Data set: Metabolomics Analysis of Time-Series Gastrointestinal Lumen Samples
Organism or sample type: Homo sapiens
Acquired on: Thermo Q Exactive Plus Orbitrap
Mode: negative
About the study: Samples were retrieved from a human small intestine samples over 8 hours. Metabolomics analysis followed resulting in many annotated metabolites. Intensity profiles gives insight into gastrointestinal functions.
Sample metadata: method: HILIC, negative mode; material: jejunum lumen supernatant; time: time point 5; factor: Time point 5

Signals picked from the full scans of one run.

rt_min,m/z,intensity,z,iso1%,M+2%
7.60,91.002,7.2e5,-,-,-
7.60,367.104,6.9e5,-,-,-
7.60,100.932,6.7e5,-,-,-
7.60,293.087,6.1e5,1,10,-
7.60,179.010,3.3e5,-,-,-
7.60,339.092,3.2e5,-,-,-
7.61,125.023,5.0e5,-,-,-
7.62,179.042,1.1e5,-,-,-
7.62,231.097,9.0e5,1,9,-
7.62,401.074,3.4e5,1,18,-
7.62,315.071,1.8e5,-,-,-
7.62,328.187,1.4e5,-,-,-
7.62,411.160,1.0e5,-,-,-
7.64,366.108,1.9e5,-,-,-
7.64,125.023,5.6e5,-,-,-
7.64,142.049,1.6e5,-,-,-
7.64,179.042,1.3e5,-,-,-
7.64,322.113,1.3e5,-,-,-
7.64,81.033,1.1e5,-,-,-
7.64,368.107,1.0e5,-,-,-
7.65,147.028,1.7e5,-,-,-
7.65,359.118,1.6e5,-,-,-
7.66,233.029,5.0e5,1,10,-
7.66,127.038,9.4e4,-,-,-
7.66,91.002,6.2e5,-,-,-
7.66,163.048,1.1e5,-,-,-
7.66,60.016,1.0e5,-,-,-
7.66,401.155,9.9e4,-,-,-
7.67,107.033,2.5e5,-,-,-
7.67,138.021,1.3e5,-,-,-
7.67,117.018,1.1e5,-,-,-
7.67,221.092,1.0e5,-,-,-
7.67,99.044,1.8e5,-,-,-
7.67,116.024,1.4e5,-,-,-
7.68,135.028,1.1e5,-,-,-
7.69,75.007,6.0e5,-,-,-
7.69,115.038,2.3e5,-,-,-
7.69,265.118,9.1e4,-,-,-
7.69,95.012,7.9e5,-,-,-
7.69,83.012,3.4e5,-,-,-
